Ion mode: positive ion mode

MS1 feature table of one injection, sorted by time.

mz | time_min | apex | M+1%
720.587 | 4.46 | 1.6e5 | -
731.605 | 4.46 | 1.5e5 | -
546.163 | 4.46 | 1.5e5 | -
793.592 | 4.46 | 1.5e5 | -
176.124 | 4.46 | 1.4e5 | -
798.630 | 4.46 | 1.3e5 | -
89.842 | 4.46 | 1.2e5 | -
751.544 | 4.46 | 1.2e5 | -
81.394 | 4.46 | 1.2e5 | -
229.154 | 4.46 | 1.2e5 | -
170.118 | 4.46 | 1.2e5 | -
644.205 | 4.46 | 1.2e5 | -
347.145 | 4.46 | 1.1e5 | -
84.285 | 4.46 | 1.1e5 | -
84.507 | 4.46 | 1.0e5 | -
168.092 | 4.46 | 9.7e4 | -
543.185 | 4.46 | 9.6e4 | -
818.637 | 4.46 | 9.5e4 | -
838.558 | 4.46 | 8.9e4 | -
202.035 | 4.46 | 8.2e4 | -
396.113 | 4.46 | 8.2e4 | -
121.084 | 4.48 | 5.3e5 | -
774.598 | 4.48 | 4.1e5 | -
813.682 | 4.48 | 3.9e5 | 46
217.140 | 4.48 | 3.8e5 | -
325.128 | 4.48 | 3.2e5 | -
176.107 | 4.48 | 2.9e5 | -
530.168 | 4.48 | 2.8e5 | -
756.552 | 4.48 | 2.8e5 | 63
614.194 | 4.48 | 2.4e5 | -
199.116 | 4.48 | 2.3e5 | -
731.541 | 4.48 | 2.0e5 | -
856.583 | 4.48 | 1.6e5 | -
754.535 | 4.48 | 1.5e5 | -
103.054 | 4.48 | 1.5e5 | -
502.084 | 4.48 | 1.5e5 | -
176.175 | 4.48 | 1.5e5 | -
748.613 | 4.48 | 1.4e5 | -
152.108 | 4.48 | 1.4e5 | -
755.539 | 4.48 | 1.3e5 | -
